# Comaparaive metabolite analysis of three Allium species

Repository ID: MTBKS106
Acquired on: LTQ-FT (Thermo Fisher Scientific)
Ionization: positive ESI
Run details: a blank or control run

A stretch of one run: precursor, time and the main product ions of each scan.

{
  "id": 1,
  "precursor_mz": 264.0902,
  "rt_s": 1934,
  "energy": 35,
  "Mz": [249.0396, 246.3040, 236.9478, 235.9394],
  "ab": [100, 3, 3, 3]
}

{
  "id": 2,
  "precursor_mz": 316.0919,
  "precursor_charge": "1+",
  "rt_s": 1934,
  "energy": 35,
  "Mz": [308.1825, 300.9100, 300.0944, 298.3429, 294.0638, 288.9457, 287.7379, 284.1782, 283.2701, 280.0281, 279.1400, 275.0661, 274.2188, 273.1872, 272.1177, 270.0903, 268.8712, 260.9312, 257.2455, 256.2756, 252.0821, 250.1146, 232.2192, 204.0649, 190.2259, 172.0013, 134.0587, 123.0963],
  "ab": [15, 19, 61, 77, 21, 30, 60, 15, 9, 25, 28, 28, 17, 54, 12, 100, 10, 91, 10, 28, 6, 8, 8, 14, 16, 7, 8, 8]
}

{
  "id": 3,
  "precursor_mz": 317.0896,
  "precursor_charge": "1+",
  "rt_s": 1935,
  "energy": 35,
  "Mz": [309.9006, 308.2937, 307.6664, 304.9845, 301.2639, 299.1959, 297.2352, 296.0811, 291.0394, 289.0378, 285.1188, 277.0629, 275.8457, 273.8461, 272.9971, 271.1782, 270.2889, 262.1105, 260.9193, 257.0168, 253.0038, 245.1779, 243.0899, 222.9579, 219.0916, 217.0246, 202.1104, 151.0061],
  "ab": [12, 19, 23, 15, 9, 73, 9, 14, 9, 13, 17, 13, 100, 18, 53, 67, 21, 34, 68, 8, 17, 20, 16, 15, 9, 9, 9, 19]
}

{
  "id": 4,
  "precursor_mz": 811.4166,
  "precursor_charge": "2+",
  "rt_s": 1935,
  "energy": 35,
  "Mz": [1222.5637, 1221.5253, 1166.5647, 1165.5938, 1164.5278, 1066.5281, 1065.4270, 995.5547, 994.4504, 801.7272, 794.0023, 793.1709, 788.9714, 788.0992, 737.5613, 736.5986, 728.3456, 727.6850, 723.5008, 722.5655, 680.9738, 680.0721, 666.0447, 308.2589],
  "ab": [5, 6, 4, 10, 15, 3, 8, 3, 3, 4, 4, 7, 4, 15, 16, 100, 2, 4, 3, 14, 8, 42, 12, 2]
}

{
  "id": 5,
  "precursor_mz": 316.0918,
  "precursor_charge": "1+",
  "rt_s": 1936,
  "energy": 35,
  "Mz": [308.3591, 302.2757, 300.2256, 298.3337, 294.8238, 293.6880, 291.0228, 288.1201, 287.3587, 279.1789, 275.0862, 274.2107, 272.9356, 272.2513, 271.0332, 270.3209, 264.8569, 260.9600, 260.0203, 253.8797, 252.2457, 246.2860, 236.7495, 221.9569, 214.1866, 172.1442, 132.1380, 114.1501],
  "ab": [38, 40, 68, 39, 20, 14, 12, 97, 11, 13, 71, 39, 18, 51, 28, 16, 12, 100, 12, 12, 15, 10, 9, 12, 25, 11, 13, 18]
}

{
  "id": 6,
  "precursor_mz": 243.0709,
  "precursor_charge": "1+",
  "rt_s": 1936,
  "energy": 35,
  "Mz": [230.8394, 229.1314, 225.2118, 221.7558, 215.1018, 213.1527, 211.8025, 206.2419, 202.0129, 201.0646, 199.9619, 199.1223, 198.0558, 197.0468, 188.9719, 187.2103, 183.2224, 173.1595, 169.1745, 164.9796, 159.2011, 157.1025, 154.9289, 145.1795, 143.1904, 125.9540, 119.0924, 105.0132],
  "ab": [26, 4, 100, 13, 23, 21, 35, 22, 38, 17, 14, 5, 7, 31, 4, 12, 7, 14, 9, 3, 19, 5, 10, 4, 10, 3, 3, 4]
}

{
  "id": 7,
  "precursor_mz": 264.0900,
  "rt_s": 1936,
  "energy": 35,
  "Mz": [251.0684, 249.9474, 249.0020, 246.2729, 235.8246],
  "ab": [2, 2, 100, 3, 3]
}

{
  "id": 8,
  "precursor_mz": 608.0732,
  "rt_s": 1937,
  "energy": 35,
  "Mz": [593.1587, 591.8812, 590.0356, 577.1185, 576.1303, 575.3406, 560.9838, 442.0558, 426.9265, 396.2599, 395.1932, 367.8402, 364.2217, 363.2236, 353.0798, 350.0250],
  "ab": [3, 15, 41, 5, 6, 4, 5, 33, 7, 22, 100, 6, 2, 8, 3, 3]
}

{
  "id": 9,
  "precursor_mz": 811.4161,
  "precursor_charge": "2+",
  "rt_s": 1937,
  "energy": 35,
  "Mz": [1222.6484, 1221.5955, 1166.4839, 1165.5627, 1164.5217, 1066.4751, 1065.4666, 994.4726, 801.6926, 794.1572, 793.1352, 789.2854, 788.1552, 737.5029, 736.5620, 728.5579, 727.7864, 723.0912, 722.4028, 681.4676, 680.4802, 679.8388, 667.0162, 666.0764, 308.2196],
  "ab": [4, 6, 3, 10, 16, 4, 8, 5, 7, 4, 7, 3, 19, 19, 100, 2, 4, 8, 9, 2, 29, 26, 3, 11, 3]
}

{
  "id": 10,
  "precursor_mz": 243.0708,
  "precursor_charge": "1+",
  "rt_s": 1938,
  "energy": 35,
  "Mz": [235.9580, 235.1665, 233.7816, 228.1766, 226.1983, 225.1015, 222.9472, 222.1637, 214.7699, 207.1505, 202.0546, 200.9943, 199.8020, 197.0205, 188.9174, 186.9050, 182.8934, 179.1886, 173.1655, 169.2048, 161.1623, 159.1666, 157.0359, 147.0777, 137.1353, 116.0951, 105.0767, 76.9161],
  "ab": [6, 100, 24, 10, 20, 96, 10, 39, 14, 27, 10, 10, 20, 9, 9, 9, 20, 6, 8, 15, 5, 6, 6, 5, 13, 7, 5, 15]
}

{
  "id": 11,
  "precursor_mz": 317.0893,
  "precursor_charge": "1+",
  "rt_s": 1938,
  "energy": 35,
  "Mz": [309.1575, 307.7715, 302.1640, 299.3391, 296.9988, 296.0484, 295.1024, 294.1467, 289.7081, 288.8606, 286.0183, 280.2017, 279.2162, 275.9733, 275.3283, 273.9462, 273.0703, 271.1026, 262.2488, 260.7923, 255.2368, 253.0140, 251.2374, 241.2111, 218.9602, 203.0350, 178.1621, 151.1325],
  "ab": [44, 17, 9, 64, 32, 11, 14, 9, 10, 36, 10, 10, 11, 50, 28, 39, 42, 100, 8, 82, 14, 21, 23, 10, 14, 12, 9, 11]
}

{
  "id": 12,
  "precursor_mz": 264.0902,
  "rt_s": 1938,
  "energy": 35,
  "Mz": [251.0924, 249.0656, 246.2569, 235.9507],
  "ab": [3, 100, 4, 3]
}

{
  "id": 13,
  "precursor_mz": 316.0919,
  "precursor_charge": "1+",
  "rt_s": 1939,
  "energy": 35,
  "Mz": [303.6950, 302.2395, 301.0410, 298.3104, 293.7664, 288.9036, 287.9874, 286.0020, 283.0045, 279.2672, 275.9576, 274.9378, 273.0608, 271.0670, 264.8406, 261.0479, 259.2352, 256.1640, 253.1741, 243.9506, 233.2249, 230.2721, 226.0971, 221.9055, 220.2653, 215.2249, 162.1020, 158.1432],
  "ab": [25, 11, 22, 40, 38, 22, 65, 10, 13, 48, 16, 77, 100, 58, 9, 99, 10, 28, 20, 27, 11, 11, 11, 30, 12, 18, 10, 11]
}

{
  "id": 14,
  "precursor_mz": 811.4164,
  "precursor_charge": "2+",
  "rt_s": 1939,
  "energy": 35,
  "Mz": [1223.6018, 1222.5511, 1221.4731, 1165.5593, 1164.5016, 1066.4781, 1065.4482, 994.3984, 802.0320, 801.3747, 794.0325, 793.2007, 789.1445, 788.5024, 787.8909, 737.4966, 736.5710, 727.7081, 723.6923, 722.5995, 680.9427, 680.1002, 667.0263, 666.0447, 308.2358],
  "ab": [2, 4, 5, 10, 17, 4, 7, 3, 4, 3, 3, 8, 5, 8, 8, 18, 100, 6, 3, 13, 8, 54, 3, 13, 2]
}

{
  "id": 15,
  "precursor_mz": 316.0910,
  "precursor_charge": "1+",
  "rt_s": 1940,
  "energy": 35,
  "Mz": [308.2820, 301.1190, 300.3523, 298.2349, 297.1089, 293.0720, 287.9595, 284.2885, 282.3387, 274.9099, 274.0748, 273.2620, 270.3140, 261.0331, 259.9684, 258.2571, 256.0740, 254.9104, 245.0127, 243.2513, 231.2416, 222.0397, 207.8574, 205.9333, 185.1923, 176.1393, 155.1688, 121.9898],
  "ab": [49, 12, 23, 100, 33, 24, 56, 7, 10, 29, 7, 60, 14, 73, 14, 9, 8, 39, 13, 14, 20, 17, 8, 6, 7, 7, 9, 6]
}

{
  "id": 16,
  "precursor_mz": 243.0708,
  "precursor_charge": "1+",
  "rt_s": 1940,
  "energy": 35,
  "Mz": [238.9103, 234.9182, 227.1070, 226.1645, 225.0829, 222.2382, 219.2563, 215.0548, 213.1594, 212.0969, 207.2332, 201.9366, 200.9605, 199.1067, 196.9301, 194.9659, 187.1855, 184.7868, 183.1212, 174.1241, 169.1165, 165.0130, 157.1085, 130.9311, 104.9502, 95.0801, 88.0408, 77.1085],
  "ab": [4, 100, 13, 4, 90, 90, 9, 5, 14, 7, 7, 31, 8, 10, 7, 5, 8, 6, 5, 7, 6, 4, 4, 4, 6, 12, 5, 12]
}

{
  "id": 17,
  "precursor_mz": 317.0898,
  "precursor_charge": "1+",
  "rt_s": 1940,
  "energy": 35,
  "Mz": [309.1926, 301.3239, 299.3538, 298.7119, 295.2993, 291.8267, 288.7205, 284.7314, 280.3127, 279.1049, 277.0141, 275.8746, 274.8161, 274.0789, 273.0909, 271.8109, 271.0872, 262.0836, 261.0926, 258.9477, 252.9517, 238.1478, 229.2137, 225.1561, 223.1107, 213.2635, 195.1494, 151.1375],
  "ab": [32, 22, 58, 99, 9, 13, 31, 9, 14, 17, 16, 77, 9, 36, 35, 17, 93, 10, 100, 17, 25, 12, 11, 10, 10, 8, 9, 26]
}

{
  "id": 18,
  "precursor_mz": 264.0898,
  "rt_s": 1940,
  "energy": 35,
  "Mz": [248.9769, 246.2602, 235.8713, 218.1120],
  "ab": [100, 7, 3, 4]
}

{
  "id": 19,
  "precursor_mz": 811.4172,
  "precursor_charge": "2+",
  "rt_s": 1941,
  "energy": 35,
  "Mz": [1222.6074, 1221.5961, 1166.5493, 1165.5364, 1164.5273, 1066.5267, 1065.4041, 995.4153, 994.4879, 802.0486, 793.5127, 792.8235, 788.9465, 788.1316, 737.5052, 736.5465, 728.2276, 727.4030, 723.5348, 722.6395, 681.0648, 680.0789, 667.0900, 666.0445, 456.3430, 308.1165],
  "ab": [5, 5, 3, 10, 15, 4, 7, 2, 5, 5, 6, 2, 3, 20, 19, 100, 3, 2, 3, 13, 12, 50, 3, 11, 2, 3]
}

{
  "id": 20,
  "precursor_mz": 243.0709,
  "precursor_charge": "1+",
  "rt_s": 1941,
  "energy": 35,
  "Mz": [235.8421, 234.9961, 225.1220, 223.1021, 222.1666, 217.9077, 215.0060, 212.0168, 208.2120, 206.8940, 201.9538, 201.0241, 199.1187, 197.1733, 193.2312, 187.1998, 185.2059, 175.8265, 172.9892, 169.0952, 165.0988, 157.1585, 144.8962, 133.1173, 131.0719, 130.1502, 101.8529, 77.0484],
  "ab": [16, 82, 100, 8, 8, 4, 6, 7, 5, 17, 45, 5, 6, 6, 11, 15, 6, 8, 16, 6, 15, 4, 13, 13, 11, 4, 5, 12]
}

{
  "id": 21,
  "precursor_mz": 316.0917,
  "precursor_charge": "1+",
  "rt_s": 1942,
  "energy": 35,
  "Mz": [311.7102, 308.7733, 302.0199, 300.0211, 299.2988, 298.2245, 297.2703, 295.9899, 294.7285, 288.2371, 279.0062, 274.7570, 273.0870, 271.9187, 271.0129, 270.2522, 260.9991, 254.0312, 246.7201, 231.2745, 227.2753, 222.9842, 220.1998, 176.1905, 152.1211, 141.9370, 136.1416, 121.0918],
  "ab": [17, 15, 17, 49, 52, 100, 74, 16, 34, 22, 22, 50, 63, 14, 26, 63, 82, 14, 33, 37, 14, 16, 15, 24, 23, 18, 35, 17]
}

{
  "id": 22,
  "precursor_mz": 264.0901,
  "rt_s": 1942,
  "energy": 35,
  "Mz": [251.0719, 248.9597, 246.2169, 235.9268, 180.9944],
  "ab": [2, 100, 7, 4, 2]
}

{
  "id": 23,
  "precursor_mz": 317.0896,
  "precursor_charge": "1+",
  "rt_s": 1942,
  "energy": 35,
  "Mz": [308.0964, 306.3037, 301.1123, 300.1216, 299.2116, 298.2418, 296.9671, 296.2241, 289.6808, 288.9890, 285.0402, 280.0460, 275.8828, 273.9249, 272.9114, 271.1155, 262.1161, 261.0074, 260.2181, 259.1588, 253.1403, 243.2123, 235.2993, 203.0632, 191.2435, 175.1075, 148.0843, 104.9973],
  "ab": [13, 16, 22, 15, 73, 73, 22, 24, 13, 51, 17, 19, 49, 36, 23, 100, 34, 59, 28, 15, 12, 20, 14, 12, 12, 25, 21, 14]
}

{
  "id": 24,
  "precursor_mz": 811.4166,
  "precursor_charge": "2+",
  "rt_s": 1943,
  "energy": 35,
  "Mz": [1222.6285, 1221.5845, 1166.4626, 1165.5068, 1164.5027, 1066.5184, 1065.4445, 995.4443, 994.3792, 801.6135, 794.1382, 793.2309, 788.6044, 787.8621, 737.4776, 736.5568, 728.4866, 727.7182, 722.6279, 681.0365, 680.1002, 667.0329, 666.0966, 421.2775, 308.1990],
  "ab": [5, 7, 3, 10, 15, 3, 8, 2, 3, 5, 4, 9, 13, 12, 17, 100, 3, 4, 12, 9, 47, 3, 12, 2, 3]
}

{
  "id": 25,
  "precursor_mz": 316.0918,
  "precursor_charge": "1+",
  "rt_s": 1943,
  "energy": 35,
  "Mz": [306.8076, 306.1129, 300.2179, 299.1265, 298.0911, 297.1342, 296.0339, 288.0798, 279.9767, 278.9826, 274.8102, 274.2047, 273.1455, 271.9241, 270.0616, 263.2890, 261.1021, 259.8345, 255.2879, 251.2712, 245.2931, 231.0443, 222.9213, 219.1289, 213.8978, 176.2159, 175.1007, 143.0910],
  "ab": [31, 8, 12, 31, 88, 46, 13, 26, 15, 19, 41, 22, 54, 40, 46, 16, 100, 19, 28, 10, 20, 8, 15, 14, 10, 15, 8, 7]
}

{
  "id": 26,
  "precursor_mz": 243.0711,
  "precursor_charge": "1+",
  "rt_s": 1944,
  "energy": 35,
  "Mz": [241.0518, 238.1659, 236.2006, 234.1648, 225.8911, 225.0993, 222.7942, 222.1931, 213.1306, 212.2185, 211.2321, 208.2465, 206.9405, 205.1607, 202.1228, 199.9881, 199.0801, 197.0164, 186.1888, 183.1573, 175.0917, 171.2209, 169.1842, 159.1522, 149.0917, 145.0976, 118.9895, 77.0229],
  "ab": [3, 3, 6, 15, 7, 100, 9, 28, 3, 5, 10, 7, 6, 9, 18, 11, 11, 6, 6, 6, 7, 7, 4, 3, 12, 9, 11, 6]
}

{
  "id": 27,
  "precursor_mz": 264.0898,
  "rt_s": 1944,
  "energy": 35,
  "Mz": [248.9787, 247.1084, 246.2549, 235.9966],
  "ab": [100, 2, 5, 3]
}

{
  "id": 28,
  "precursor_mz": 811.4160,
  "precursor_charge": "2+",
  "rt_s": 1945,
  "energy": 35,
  "Mz": [1222.5797, 1221.5739, 1166.6511, 1165.5895, 1164.5431, 1067.5071, 1066.5020, 1065.5254, 994.4592, 801.7092, 794.4544, 793.5775, 792.8669, 789.0281, 788.1490, 738.0288, 736.9683, 736.3131, 727.8798, 723.5617, 722.5601, 680.9289, 680.0851, 667.0143, 666.0184, 538.1171, 456.3064, 308.0859],
  "ab": [8, 11, 5, 14, 25, 3, 5, 12, 5, 10, 3, 9, 6, 5, 31, 7, 100, 98, 10, 8, 17, 13, 80, 4, 22, 3, 4, 4]
}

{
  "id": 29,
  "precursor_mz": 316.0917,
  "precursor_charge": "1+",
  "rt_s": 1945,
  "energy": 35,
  "Mz": [308.8554, 307.7435, 300.2032, 299.0137, 298.0512, 296.9342, 291.0984, 287.9070, 287.1491, 286.3178, 278.7707, 273.3122, 272.0524, 270.1886, 265.8736, 261.0604, 260.1937, 259.0240, 256.8386, 251.0473, 250.0766, 236.1559, 218.2271, 214.1412, 204.0664, 189.0323, 151.0608, 128.0809],
  "ab": [33, 25, 48, 18, 86, 66, 51, 14, 25, 36, 23, 100, 13, 17, 13, 41, 24, 15, 17, 14, 25, 17, 12, 15, 16, 17, 13, 11]
}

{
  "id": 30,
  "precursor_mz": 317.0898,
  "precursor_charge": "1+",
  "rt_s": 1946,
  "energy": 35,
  "Mz": [309.2659, 302.7159, 301.9914, 299.2589, 298.3565, 295.1710, 293.8689, 289.1797, 285.0543, 284.2687, 281.0522, 276.8304, 276.0135, 275.3006, 273.9780, 272.9747, 271.0152, 262.1542, 261.0348, 258.2628, 253.2316, 245.1350, 242.8265, 234.2685, 222.9636, 204.9440, 157.1785, 150.9975],
  "ab": [28, 26, 13, 100, 73, 16, 18, 34, 26, 12, 49, 24, 82, 63, 35, 63, 82, 92, 76, 11, 12, 11, 14, 27, 13, 26, 12, 22]
}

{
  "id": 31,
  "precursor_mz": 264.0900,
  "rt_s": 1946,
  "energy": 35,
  "Mz": [249.0497, 246.3013, 235.7504],
  "ab": [100, 5, 3]
}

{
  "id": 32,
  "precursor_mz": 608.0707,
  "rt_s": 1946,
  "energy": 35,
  "Mz": [592.0494, 591.4319, 589.9888, 577.1412, 576.0410, 575.0897, 560.9636, 515.9997, 441.8734, 427.0567, 396.3445, 395.2262, 369.9887, 367.7763, 363.3789, 352.9529, 349.9100],
  "ab": [9, 5, 60, 4, 8, 3, 6, 4, 47, 12, 26, 100, 2, 12, 9, 6, 6]
}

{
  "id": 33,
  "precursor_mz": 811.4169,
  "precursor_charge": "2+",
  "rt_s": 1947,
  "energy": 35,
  "Mz": [1223.5282, 1222.5784, 1221.5287, 1166.7516, 1165.6189, 1164.5021, 1066.3718, 1065.4160, 994.4136, 801.7335, 794.1545, 793.1691, 788.5191, 787.8014, 780.4588, 738.0413, 737.4072, 736.6009, 728.6154, 727.6349, 723.6260, 722.7173, 681.3825, 680.4770, 679.8378, 666.4735, 665.8434, 308.2420],
  "ab": [2, 5, 7, 3, 12, 15, 5, 7, 5, 8, 3, 8, 14, 9, 2, 3, 15, 100, 2, 3, 3, 15, 4, 27, 25, 8, 7, 3]
}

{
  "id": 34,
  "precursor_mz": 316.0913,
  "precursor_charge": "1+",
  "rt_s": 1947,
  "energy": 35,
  "Mz": [309.0623, 308.1702, 307.3383, 302.2672, 301.0451, 300.2020, 298.3455, 297.2805, 295.9943, 288.8630, 288.0399, 280.1148, 279.1788, 275.0684, 274.2045, 272.9877, 272.2437, 270.9467, 270.2293, 261.0975, 260.1768, 227.0393, 206.0934, 187.1153, 175.9220, 160.1564, 158.9990, 120.1363],
  "ab": [12, 25, 12, 26, 8, 22, 32, 79, 14, 16, 35, 12, 57, 18, 11, 38, 13, 16, 36, 100, 21, 12, 9, 15, 11, 7, 36, 7]
}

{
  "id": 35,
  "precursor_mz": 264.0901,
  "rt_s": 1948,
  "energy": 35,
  "Mz": [249.0194, 246.2590, 223.0488, 218.1311, 181.0403, 180.1606],
  "ab": [100, 8, 2, 6, 2, 3]
}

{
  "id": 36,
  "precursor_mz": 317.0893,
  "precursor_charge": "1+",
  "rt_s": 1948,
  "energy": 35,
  "Mz": [309.1390, 307.8167, 302.1370, 300.9885, 299.1893, 295.0196, 290.0920, 289.1397, 288.3031, 286.8140, 280.9005, 277.0669, 275.8771, 274.0072, 272.9081, 271.0691, 263.2368, 262.0909, 261.0416, 253.2893, 247.1799, 243.1909, 233.1842, 223.0790, 216.2274, 187.0564, 177.9706, 165.2054],
  "ab": [26, 24, 12, 31, 94, 26, 21, 9, 42, 12, 13, 11, 65, 48, 61, 71, 12, 18, 100, 37, 8, 12, 12, 11, 8, 9, 9, 10]
}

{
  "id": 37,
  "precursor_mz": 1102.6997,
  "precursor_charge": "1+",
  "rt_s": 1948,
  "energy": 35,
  "Mz": [1084.6335, 1083.8383, 1044.5070, 1043.6079, 989.3779, 971.5170, 970.8492, 893.3865, 892.5073, 891.5911, 860.2561, 834.5334, 746.3640, 666.3633, 665.2343, 648.4103, 647.3180, 633.3918, 608.4147, 607.1908, 514.2230, 504.0731, 487.4237, 486.2357, 485.1830, 391.4032, 340.2574, 339.3678],
  "ab": [33, 5, 26, 6, 5, 7, 5, 5, 7, 4, 5, 3, 3, 100, 68, 21, 21, 4, 6, 7, 3, 7, 5, 17, 14, 3, 3, 7]
}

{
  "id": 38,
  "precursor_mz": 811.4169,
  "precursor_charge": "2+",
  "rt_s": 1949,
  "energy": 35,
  "Mz": [1222.6494, 1221.6278, 1166.5503, 1165.5308, 1164.5743, 1066.4932, 1065.5067, 994.3542, 802.3530, 801.6816, 793.4623, 789.1082, 788.1613, 737.8973, 737.0234, 736.2996, 728.3729, 727.5215, 723.5386, 722.6594, 681.4291, 680.4880, 679.8151, 666.9161, 666.0717, 456.2443, 439.2393, 308.1459],
  "ab": [8, 10, 5, 18, 22, 5, 10, 4, 3, 6, 18, 8, 24, 8, 100, 73, 4, 5, 5, 11, 5, 41, 37, 3, 17, 4, 3, 4]
}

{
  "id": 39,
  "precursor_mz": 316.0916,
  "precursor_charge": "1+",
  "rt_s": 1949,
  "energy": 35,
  "Mz": [308.8504, 307.9772, 307.2138, 304.0711, 301.2769, 300.0684, 290.9025, 288.1423, 287.1826, 286.1938, 283.8399, 278.9562, 274.9943, 274.1929, 273.0719, 271.8156, 270.1200, 261.0799, 255.2042, 240.8122, 237.1815, 226.2084, 210.9915, 204.1466, 201.2525, 190.0731, 95.1067, 94.1225],
  "ab": [25, 17, 23, 18, 32, 11, 11, 19, 11, 14, 26, 42, 55, 45, 38, 14, 10, 100, 29, 8, 23, 10, 11, 8, 14, 12, 9, 8]
}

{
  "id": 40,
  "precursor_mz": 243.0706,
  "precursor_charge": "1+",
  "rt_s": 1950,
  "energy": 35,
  "Mz": [241.0511, 235.0571, 228.0052, 227.2612, 225.1571, 221.7896, 220.9359, 220.0408, 213.0587, 212.0559, 210.9384, 202.0074, 201.1455, 198.9440, 197.1798, 185.0027, 183.0511, 177.0461, 173.7883, 170.8686, 165.0859, 159.1306, 157.1209, 155.0286, 150.0202, 100.0394, 87.9890, 79.0847],
  "ab": [17, 96, 6, 35, 100, 59, 19, 6, 14, 33, 3, 53, 37, 39, 7, 4, 21, 5, 7, 3, 17, 12, 4, 4, 9, 8, 5, 5]
}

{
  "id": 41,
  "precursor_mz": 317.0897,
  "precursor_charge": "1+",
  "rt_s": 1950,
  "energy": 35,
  "Mz": [314.2203, 309.9355, 308.2862, 301.3092, 300.2059, 299.1744, 298.2981, 295.0677, 292.1960, 289.2741, 285.3229, 276.9819, 276.2903, 274.2751, 272.9834, 271.1183, 262.0492, 261.0222, 260.0254, 258.8880, 258.0367, 255.1860, 253.1477, 245.2396, 223.0770, 206.9130, 203.1545, 151.1456],
  "ab": [11, 9, 32, 15, 18, 83, 59, 21, 13, 18, 15, 26, 8, 15, 56, 100, 20, 97, 8, 13, 8, 9, 19, 8, 19, 9, 9, 23]
}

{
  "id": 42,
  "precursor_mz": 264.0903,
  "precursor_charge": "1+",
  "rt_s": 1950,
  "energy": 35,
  "Mz": [251.1099, 250.1401, 249.0343, 247.1256, 236.9481, 235.9358, 235.2534, 222.8023, 218.1681, 179.9800],
  "ab": [2, 2, 100, 2, 4, 4, 2, 3, 7, 4]
}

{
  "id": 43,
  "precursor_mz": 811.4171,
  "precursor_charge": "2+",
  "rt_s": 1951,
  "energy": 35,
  "Mz": [1223.5087, 1222.4857, 1221.5442, 1166.6154, 1165.5845, 1164.5516, 1066.5623, 1065.4512, 994.3842, 801.6983, 794.0225, 793.1245, 789.0623, 788.1314, 737.9825, 737.3720, 736.5984, 728.0839, 723.5378, 722.6240, 681.0047, 680.0514, 671.1758, 666.5168, 665.7998, 439.1398],
  "ab": [2, 5, 7, 3, 13, 18, 5, 8, 4, 7, 4, 7, 5, 20, 3, 15, 100, 4, 3, 14, 10, 50, 2, 8, 7, 2]
}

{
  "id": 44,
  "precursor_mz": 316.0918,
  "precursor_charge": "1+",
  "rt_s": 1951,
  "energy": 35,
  "Mz": [309.3286, 308.0592, 300.1108, 298.9671, 298.0670, 297.0756, 295.1218, 287.8679, 279.2468, 275.9241, 275.0519, 274.2865, 273.0349, 272.1659, 270.0704, 265.0320, 261.0882, 260.0049, 259.1787, 257.0962, 255.2863, 242.1828, 231.2882, 227.2414, 223.1610, 218.8208, 204.2236, 192.1895],
  "ab": [15, 17, 34, 10, 100, 32, 9, 72, 8, 8, 15, 62, 62, 45, 30, 15, 94, 19, 8, 28, 14, 10, 11, 16, 13, 7, 9, 11]
}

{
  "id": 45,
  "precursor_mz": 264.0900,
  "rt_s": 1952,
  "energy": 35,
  "Mz": [249.0082, 246.1712, 235.8924, 180.0087],
  "ab": [100, 5, 5, 2]
}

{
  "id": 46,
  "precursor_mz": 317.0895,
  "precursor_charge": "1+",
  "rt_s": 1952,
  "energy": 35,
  "Mz": [309.2177, 301.1213, 299.2430, 297.0097, 296.0645, 290.9099, 285.2333, 282.9311, 279.1573, 276.8694, 275.9846, 274.3396, 271.1493, 263.1602, 261.8988, 260.7978, 256.8815, 253.2337, 249.2807, 246.9663, 240.9153, 227.0997, 207.0383, 186.0500, 177.1607, 161.1504, 149.1397, 138.9661],
  "ab": [92, 5, 83, 34, 58, 6, 11, 6, 25, 5, 63, 7, 100, 15, 8, 66, 15, 30, 11, 10, 10, 5, 17, 20, 25, 10, 6, 6]
}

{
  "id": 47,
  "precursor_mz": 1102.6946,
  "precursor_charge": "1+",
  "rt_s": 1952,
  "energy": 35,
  "Mz": [1084.6982, 1083.8746, 1074.5515, 1044.4695, 971.3060, 893.4485, 892.3936, 891.7449, 876.0614, 874.7184, 860.4897, 835.2820, 746.5527, 666.3239, 665.2534, 648.3652, 647.2603, 633.2104, 608.3682, 607.2814, 599.2928, 514.2579, 504.4124, 487.2353, 486.3359, 485.4231, 340.1120, 339.0833],
  "ab": [48, 5, 4, 29, 6, 7, 10, 4, 5, 5, 4, 4, 4, 100, 88, 34, 23, 5, 12, 7, 4, 4, 4, 5, 23, 23, 3, 8]
}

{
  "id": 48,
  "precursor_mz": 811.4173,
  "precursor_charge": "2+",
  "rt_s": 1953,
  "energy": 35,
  "Mz": [1223.6317, 1222.5374, 1221.5293, 1166.5154, 1165.4840, 1164.5540, 1067.5237, 1066.5244, 1065.5364, 995.4688, 994.4986, 801.7753, 794.0098, 793.0259, 788.9832, 788.1524, 737.5453, 736.6494, 727.7308, 723.6026, 722.6500, 680.9904, 680.0664, 666.5936, 665.8445, 456.3082, 308.2190],
  "ab": [2, 6, 7, 4, 11, 16, 3, 5, 6, 4, 4, 6, 8, 5, 5, 15, 15, 100, 2, 2, 12, 8, 50, 6, 7, 2, 3]
}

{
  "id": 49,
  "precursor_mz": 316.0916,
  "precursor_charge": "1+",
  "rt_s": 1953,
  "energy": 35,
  "Mz": [308.7124, 308.1046, 300.9349, 300.0101, 298.1919, 297.3203, 295.2863, 293.9712, 287.9372, 282.1867, 279.7804, 278.9601, 275.1219, 274.3420, 273.1343, 271.9289, 270.1226, 260.8733, 253.0497, 248.9938, 245.1308, 242.2189, 222.2235, 202.1922, 177.0107, 176.0519, 156.1206, 106.0174],
  "ab": [31, 24, 34, 45, 58, 100, 38, 13, 70, 12, 38, 14, 20, 21, 18, 23, 11, 88, 10, 17, 41, 10, 19, 10, 16, 20, 12, 18]
}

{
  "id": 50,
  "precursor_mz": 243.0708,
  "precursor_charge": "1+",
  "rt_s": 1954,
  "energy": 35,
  "Mz": [232.0318, 228.2102, 225.1254, 224.1084, 216.0287, 215.1128, 212.1620, 205.1398, 202.1239, 201.1833, 200.1522, 199.1857, 196.9948, 186.2171, 182.8778, 173.1046, 168.9389, 164.9261, 161.0047, 159.0305, 155.1774, 145.1663, 133.0147, 130.9633, 95.0741, 88.0519, 76.8856, 70.9377],
  "ab": [20, 16, 100, 12, 6, 27, 11, 6, 46, 65, 22, 11, 11, 12, 4, 17, 17, 19, 7, 6, 11, 20, 11, 11, 10, 6, 10, 7]
}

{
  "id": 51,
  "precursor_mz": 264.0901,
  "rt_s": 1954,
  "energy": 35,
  "Mz": [249.0895, 236.0362, 218.0198],
  "ab": [100, 3, 4]
}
